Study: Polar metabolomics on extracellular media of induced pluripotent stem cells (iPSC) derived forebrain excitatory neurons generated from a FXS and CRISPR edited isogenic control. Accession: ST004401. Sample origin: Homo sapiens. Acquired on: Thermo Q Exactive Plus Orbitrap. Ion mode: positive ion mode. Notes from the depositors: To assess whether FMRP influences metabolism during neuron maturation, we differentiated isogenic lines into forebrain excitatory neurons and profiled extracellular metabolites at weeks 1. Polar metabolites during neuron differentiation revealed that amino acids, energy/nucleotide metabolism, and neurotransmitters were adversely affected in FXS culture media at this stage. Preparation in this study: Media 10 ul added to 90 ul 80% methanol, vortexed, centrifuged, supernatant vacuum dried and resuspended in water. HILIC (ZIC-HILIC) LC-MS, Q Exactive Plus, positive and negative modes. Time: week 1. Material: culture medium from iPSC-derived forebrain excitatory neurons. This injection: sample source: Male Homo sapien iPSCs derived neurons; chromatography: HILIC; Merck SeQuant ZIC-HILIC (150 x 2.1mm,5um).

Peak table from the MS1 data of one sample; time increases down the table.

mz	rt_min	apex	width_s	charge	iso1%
255.159	2.20	1.3e5	18	-	-
137.096	2.20	1.3e5	11	-	-
139.075	2.20	8.8e4	14	-	-
681.231	2.23	3.1e5	21	-	-
456.128	2.23	2.5e5	7	-	-
208.110	2.23	1.8e5	14	-	-
97.065	2.25	2.6e5	11	-	-
200.165	2.25	1.8e5	13	-	-
95.086	2.25	1.5e5	10	-	-
169.086	2.25	1.4e5	13	-	-
139.112	2.25	8.3e4	11	-	-
227.128	2.25	7.4e4	19	-	-
236.128	2.27	3.3e5	10	-	-
258.243	2.27	2.0e5	10	-	-
115.076	2.27	1.3e5	11	-	-
141.091	2.27	9.9e4	14	-	-
165.091	2.27	8.0e4	9	-	-
183.102	2.27	7.2e4	16	-	-
388.162	2.27	7.1e4	7	-	-
142.123	2.27	6.4e4	27	-	-
120.081	2.30	3.2e5	10	-	-
288.253	2.30	2.5e5	11	-	-
228.196	2.30	2.2e5	16	-	-
166.086	2.30	2.0e5	14	-	-
458.144	2.30	1.3e5	10	-	-
272.258	2.30	1.3e5	11	-	-
520.334	2.30	1.1e5	7	-	-
449.349	2.30	7.7e4	17	-	-
172.112	2.30	4.5e4	11	-	-
230.248	2.32	2.9e5	11	1	21
244.059	2.32	2.9e5	37	-	-
365.207	2.32	1.4e5	80	-	-
476.306	2.32	1.3e5	10	-	-
703.213	2.32	1.2e5	9	-	-
211.181	2.32	1.2e5	39	-	-
243.207	2.32	9.8e4	7	-	-
984.245	2.32	8.7e4	14	-	-
682.234	2.32	7.1e4	6	-	-
195.138	2.32	5.8e4	10	-	-
123.117	2.32	4.6e4	11	-	-
177.127	2.32	3.8e4	9	-	-
442.112	2.35	2.7e5	10	1	25
432.280	2.35	2.0e5	9	-	-
198.185	2.35	1.8e5	9	-	-
180.175	2.35	1.8e5	7	-	-
383.217	2.35	1.4e5	76	-	-
208.170	2.35	1.3e5	10	-	-
163.148	2.35	9.2e4	9	-	-
133.101	2.35	5.4e4	13	-	-
240.171	2.35	5.0e4	16	-	-
304.248	2.37	2.9e5	11	-	-
778.284	2.37	2.6e5	9	-	-
388.254	2.37	2.3e5	9	-	-
266.173	2.37	1.9e5	9	-	-
202.144	2.37	1.4e5	7	-	-
172.133	2.37	1.3e5	22	-	-
190.032	2.37	1.3e5	10	-	-
800.265	2.37	1.3e5	6	-	-
223.119	2.37	7.1e4	9	-	-
121.076	2.37	5.9e4	9	-	-
134.060	2.37	4.9e4	7	-	-
206.025	2.39	4.3e5	13	-	-
869.238	2.39	3.0e5	9	1	37
152.071	2.39	2.3e5	10	-	-
891.219	2.39	1.9e5	9	1	34
182.048	2.39	1.7e5	7	-	-
165.031	2.39	1.7e5	9	-	-
174.149	2.39	1.2e5	27	-	-
347.103	2.39	1.2e5	7	-	-
238.199	2.39	1.2e5	19	-	-
197.165	2.39	1.1e5	10	-	-
262.238	2.39	1.1e5	7	-	-
354.205	2.39	1.1e5	6	-	-
400.244	2.39	1.1e5	80	-	-
279.170	2.39	1.0e5	13	-	-
214.144	2.39	9.9e4	85	-	-
226.012	2.39	9.3e4	11	-	-
241.986	2.39	8.7e4	9	-	-
156.138	2.39	8.0e4	17	-	-
152.107	2.39	6.8e4	22	-	-
176.035	2.39	6.6e4	34	-	-
163.075	2.39	4.2e4	23	-	-
799.196	2.42	3.5e5	7	-	-
344.228	2.42	2.7e5	9	-	-
154.053	2.42	2.1e5	19	-	-
313.176	2.42	1.2e5	21	-	-
142.086	2.42	1.1e5	53	-	-
327.201	2.42	8.3e4	6	-	-
201.160	2.42	7.5e4	29	-	-
221.095	2.42	6.9e4	6	-	-
212.165	2.44	2.7e5	6	-	-
245.186	2.44	2.1e5	7	-	-
468.128	2.44	1.6e5	7	-	-
198.112	2.44	1.4e5	70	-	-
567.164	2.44	1.3e5	14	-	-
230.175	2.44	1.2e5	9	-	-
205.097	2.44	1.1e5	6	-	-
196.119	2.44	8.0e4	9	-	-
283.175	2.47	3.6e5	6	-	-
193.134	2.47	3.4e5	167	-	-
300.202	2.47	2.5e5	7	-	-
188.071	2.47	1.7e5	7	-	-
265.155	2.47	1.5e5	7	-	-
460.159	2.47	1.4e5	7	-	-
234.206	2.47	1.3e5	7	-	-
265.129	2.47	1.1e5	9	-	-
138.091	2.47	1.0e5	36	-	-
188.128	2.47	9.9e4	24	-	-
228.123	2.47	7.1e4	29	-	-
144.138	2.47	6.9e4	14	-	-
206.154	2.47	6.2e4	29	-	-
232.154	2.47	5.9e4	10	-	-
132.121	2.47	4.6e4	16	-	-
167.107	2.47	4.4e4	10	-	-
198.149	2.49	3.1e5	57	-	-
231.170	2.49	2.5e5	10	-	-
222.112	2.49	1.7e5	13	-	-
298.100	2.49	1.4e5	7	-	-
302.196	2.49	1.4e5	7	-	-
261.121	2.49	1.3e5	13	-	-
284.197	2.49	1.2e5	10	-	-
185.201	2.49	1.0e5	24	-	-
192.160	2.49	9.7e4	11	-	-
194.081	2.49	9.6e4	7	-	-
163.123	2.49	9.2e4	7	-	-
256.175	2.49	9.2e4	6	-	-
371.183	2.49	8.9e4	6	-	-
140.107	2.49	8.6e4	22	-	-
212.128	2.49	8.4e4	24	-	-
242.175	2.49	8.4e4	7	-	-
133.086	2.49	7.6e4	10	-	-
170.081	2.49	7.6e4	19	-	-
200.128	2.49	7.4e4	17	-	-
230.139	2.49	6.7e4	45	-	-
305.157	2.49	5.5e4	7	-	-
176.107	2.49	5.3e4	7	-	-
207.018	2.49	4.6e4	7	-	-
153.077	2.49	4.6e4	11	-	-
124.087	2.51	4.4e5	16	-	-
488.154	2.51	3.9e5	10	1	30
283.111	2.51	3.7e5	10	2	27
261.131	2.51	1.3e5	9	-	-
405.199	2.51	9.5e4	23	-	-
236.073	2.51	7.0e4	17	-	-
212.085	2.51	6.9e4	14	-	-
168.102	2.51	5.5e4	20	-	-
156.981	2.51	4.7e4	10	-	-
139.988	2.51	4.6e4	9	-	-
154.123	2.51	4.5e4	14	-	-
222.098	2.54	2.6e5	79	-	-
158.118	2.54	2.1e5	149	-	-
444.066	2.54	1.9e5	63	-	-
114.055	2.54	8.4e4	30	-	-
122.081	2.54	6.4e4	10	-	-
383.138	2.54	6.1e4	9	-	-
283.165	2.54	5.8e4	27	-	-
302.125	2.54	5.7e4	40	-	-
234.185	2.54	5.3e4	22	-	-
252.123	2.54	5.3e4	19	-	-
135.081	2.54	5.2e4	11	-	-
82.066	2.54	5.1e4	10	-	-
192.138	2.56	2.7e5	37	-	-
125.071	2.56	2.6e5	37	-	-
178.072	2.56	2.5e5	118	-	-
150.103	2.56	1.4e5	36	-	-
202.072	2.56	1.4e5	11	-	-
220.083	2.56	1.2e5	24	-	-
320.135	2.56	1.0e5	26	-	-
210.113	2.56	8.9e4	13	-	-
205.108	2.56	7.5e4	123	-	-
213.094	2.56	6.7e4	82	-	-
108.056	2.56	6.0e4	26	-	-
189.113	2.56	5.5e4	13	-	-
254.175	2.56	5.5e4	16	-	-
208.181	2.56	4.2e4	42	-	-
124.040	2.56	4.0e4	17	-	-
633.171	2.59	2.0e5	56	-	-
76.076	2.59	1.6e5	156	-	-
281.106	2.59	1.0e5	14	-	-
265.112	2.59	9.6e4	29	-	-
249.134	2.59	9.1e4	33	-	-
89.060	2.59	7.2e4	42	-	-
230.067	2.59	6.1e4	20	-	-
120.056	2.59	4.6e4	7	-	-
147.080	2.59	4.5e4	13	-	-
178.086	2.59	4.4e4	11	-	-
182.081	2.59	4.0e4	14	-	-
118.065	2.61	4.1e5	11	-	-
155.118	2.61	2.7e5	14	-	-
96.081	2.61	2.2e5	14	-	-
115.089	2.61	2.1e5	7	-	-
144.048	2.61	1.1e5	14	-	-
217.104	2.61	1.0e5	17	-	-
217.999	2.61	8.1e4	10	-	-
259.190	2.61	6.4e4	83	-	-
158.081	2.61	5.5e4	6	-	-
168.065	2.61	5.1e4	26	-	-
183.113	2.61	4.7e4	9	-	-
264.157	2.61	4.6e4	60	-	-
190.107	2.63	2.9e5	73	-	-
216.066	2.63	2.2e5	20	-	-
173.071	2.63	1.6e5	11	-	-
373.099	2.63	1.5e5	37	-	-
232.040	2.63	1.5e5	27	-	-
214.099	2.63	1.1e5	69	-	-
136.056	2.63	1.1e5	29	-	-
157.097	2.63	8.8e4	57	-	-
167.118	2.63	7.5e4	49	-	-
399.842	2.63	5.4e4	14	-	-
135.053	2.63	5.1e4	11	-	-
207.018	2.63	5.0e4	24	-	-
151.073	2.63	4.7e4	11	-	-
193.122	2.66	4.1e4	9	-	-
227.103	2.66	3.6e4	17	-	-
160.076	2.68	3.7e5	11	-	-
114.096	2.68	2.3e5	14	-	-
100.024	2.68	1.9e5	45	-	-
400.137	2.68	1.8e5	40	-	-
222.116	2.68	1.7e5	56	-	-
213.123	2.68	8.6e4	59	-	-
302.103	2.68	7.1e4	59	-	-
227.175	2.68	6.7e4	10	-	-
290.124	2.68	6.4e4	16	-	-
105.074	2.68	6.3e4	13	-	-
72.045	2.68	6.3e4	20	-	-
400.358	2.68	6.1e4	24	-	-
208.104	2.68	5.4e4	30	-	-
416.374	2.68	5.2e4	17	-	-
388.341	2.68	4.0e4	29	-	-
400.129	2.70	4.5e5	49	1	16
800.198	2.70	2.5e5	37	1	34
478.079	2.70	1.2e5	50	-	-
170.165	2.70	9.9e4	34	-	-
438.057	2.70	9.1e4	27	-	-
156.102	2.70	7.2e4	43	-	-
96.056	2.70	5.5e4	11	-	-
122.060	2.70	5.3e4	26	-	-
237.134	2.70	5.0e4	7	-	-
194.129	2.70	4.8e4	29	-	-
166.123	2.70	4.2e4	16	-	-
154.061	2.70	4.1e4	10	-	-
154.123	2.70	4.0e4	10	-	-
330.060	2.73	3.4e5	50	-	-
198.080	2.73	1.5e5	66	-	-
226.012	2.73	8.0e4	37	-	-
318.077	2.73	7.5e4	55	-	-
487.027	2.73	6.2e4	13	-	-
141.077	2.73	5.6e4	78	-	-
177.088	2.73	5.5e4	63	-	-
87.100	2.73	5.0e4	23	-	-
187.108	2.73	4.7e4	17	-	-
115.076	2.73	4.5e4	19	-	-
71.049	2.73	3.6e4	9	-	-
400.123	2.75	2.9e5	16	-	-
268.148	2.75	7.5e4	29	-	-
400.160	2.75	6.4e4	9	-	-
192.123	2.75	6.3e4	13	-	-
186.087	2.75	6.0e4	19	-	-
181.097	2.75	4.5e4	27	-	-
74.072	2.75	3.4e4	10	-	-
280.121	2.78	2.8e5	63	-	-
360.128	2.78	1.9e5	19	-	-
112.112	2.78	1.4e5	32	-	-
208.110	2.78	1.2e5	22	-	-
137.071	2.78	1.1e5	63	-	-
118.082	2.78	9.6e4	30	-	-
178.115	2.78	9.6e4	45	-	-
146.081	2.78	6.3e4	32	-	-
206.067	2.78	5.4e4	147	-	-
184.108	2.78	5.0e4	22	-	-
164.107	2.78	5.0e4	22	-	-
146.060	2.78	4.5e4	16	-	-
112.040	2.78	4.4e4	14	-	-
212.176	2.78	3.8e4	10	-	-
206.009	2.78	3.4e4	12	-	-
303.123	2.80	1.6e5	20	-	-
154.053	2.80	1.3e5	16	-	-
174.055	2.80	8.8e4	16	-	-
248.078	2.80	7.4e4	33	-	-
209.128	2.80	6.2e4	29	-	-
131.126	2.80	5.5e4	27	-	-
133.076	2.82	8.3e4	43	-	-
195.113	2.82	7.1e4	43	-	-
173.079	2.82	6.3e4	22	-	-
167.154	2.82	5.7e4	131	-	-
95.086	2.82	4.5e4	19	-	-
151.098	2.85	2.6e5	152	-	-
133.079	2.85	5.6e4	22	-	-
214.108	2.85	4.7e4	20	-	-
100.076	2.87	2.2e5	43	-	-
136.056	2.87	8.7e4	19	-	-
158.060	2.87	8.7e4	12	-	-
801.200	2.87	4.7e4	20	-	-
257.149	2.90	6.7e4	96	-	-
274.165	2.90	6.3e4	26	-	-
140.071	2.90	5.7e4	82	-	-
241.986	2.90	5.7e4	16	-	-
204.088	2.92	3.3e5	95	1	14
492.126	2.92	2.9e5	6	-	-
158.154	2.92	2.9e5	99	-	-
107.061	2.92	2.2e5	159	-	-
154.053	2.92	2.1e5	23	-	-
114.128	2.92	1.9e5	149	-	-
131.162	2.92	1.4e5	154	-	-
428.275	2.92	1.2e5	58	-	-
161.096	2.92	1.1e5	162	-	-
248.114	2.92	9.7e4	16	-	-
110.097	2.92	9.6e4	17	-	-
174.113	2.92	9.1e4	85	-	-
157.134	2.92	7.9e4	34	-	-
157.076	2.92	7.8e4	19	-	-
168.102	2.92	6.0e4	45	-	-
170.129	2.92	5.8e4	20	-	-
147.055	2.92	5.3e4	19	-	-
141.139	2.92	4.8e4	14	-	-
96.064	2.92	4.6e4	27	-	-
150.091	2.92	4.6e4	22	-	-
158.093	2.92	4.1e4	27	-	-
366.210	2.92	4.0e4	10	-	-
224.093	2.92	3.7e4	23	-	-
120.056	2.94	9.6e4	26	-	-
98.097	2.94	6.7e4	81	-	-
132.044	2.94	6.3e4	16	-	-
162.113	2.94	6.0e4	29	-	-
130.065	2.94	5.9e4	14	-	-
92.058	2.94	4.0e4	12	-	-
206.139	2.97	3.4e5	20	-	-
200.128	2.97	5.4e4	12	-	-
283.165	2.97	4.5e4	7	-	-
400.066	2.99	1.5e5	14	-	-
71.049	2.99	7.7e4	14	-	-
180.077	2.99	4.4e4	26	-	-
155.069	3.02	1.3e5	9	-	-
283.123	3.02	6.7e4	14	-	-
161.071	3.02	5.8e4	20	-	-
823.181	3.02	5.7e4	9	-	-
135.081	3.02	5.0e4	43	-	-
104.037	3.02	4.6e4	22	-	-
126.078	3.04	4.3e5	19	-	-
171.186	3.04	1.5e5	32	-	-
153.077	3.04	1.4e5	13	-	-
128.107	3.04	1.3e5	91	-	-
162.103	3.04	1.1e5	23	-	-
108.081	3.04	1.1e5	101	-	-
178.114	3.04	1.1e5	10	-	-
151.061	3.04	8.4e4	116	-	-
152.057	3.04	8.3e4	81	-	-
75.056	3.04	7.2e4	56	-	-
343.133	3.04	6.8e4	17	-	-
206.154	3.04	6.3e4	17	-	-
183.149	3.04	6.2e4	152	-	-
100.087	3.04	5.2e4	13	-	-
184.108	3.04	4.8e4	9	-	-
125.071	3.06	2.9e5	19	-	-
181.108	3.06	1.8e5	23	-	-
208.110	3.06	9.0e4	14	-	-
121.076	3.06	7.6e4	66	-	-
182.190	3.06	7.4e4	39	-	-
99.067	3.06	6.0e4	7	-	-
227.103	3.06	5.5e4	17	-	-
73.312	3.06	4.9e4	12	-	-
159.149	3.06	4.8e4	23	-	-
186.087	3.06	4.6e4	14	-	-
199.108	3.06	3.7e4	19	-	-
400.123	3.09	2.9e5	22	-	-
136.067	3.09	6.0e4	7	-	-
310.249	3.09	6.0e4	11	-	-
100.040	3.11	6.9e4	143	-	-
318.119	3.11	6.1e4	24	-	-
116.082	3.11	3.7e4	10	-	-
285.181	3.14	3.7e4	10	-	-
202.180	3.16	3.1e5	146	-	-
178.109	3.16	2.3e5	26	-	-
146.060	3.16	8.6e4	16	-	-
113.091	3.16	6.3e4	144	-	-
208.181	3.16	6.0e4	9	-	-
200.093	3.16	5.3e4	23	-	-
85.040	3.16	4.3e4	19	-	-
125.107	3.18	2.7e5	176	-	-
196.119	3.18	2.6e5	24	-	-
123.050	3.18	1.3e5	4	-	-
112.076	3.18	7.3e4	157	-	-
185.128	3.18	7.0e4	111	-	-
147.055	3.18	6.0e4	35	-	-
105.111	3.18	5.9e4	43	-	-
290.123	3.18	5.2e4	17	-	-
72.045	3.18	5.1e4	32	-	-
132.056	3.21	6.1e4	103	-	-
634.174	3.21	5.9e4	24	-	-
124.040	3.21	4.9e4	10	-	-
191.085	3.21	3.6e4	10	-	-
203.093	3.21	3.2e4	13	-	-
111.092	3.23	4.4e5	16	-	-
164.082	3.23	1.5e5	27	-	-
123.062	3.23	1.2e5	11	-	-
118.082	3.23	9.6e4	29	-	-
136.056	3.23	8.7e4	11	-	-
84.045	3.23	7.6e4	101	-	-
238.144	3.23	6.0e4	19	-	-
160.133	3.23	5.8e4	36	-	-
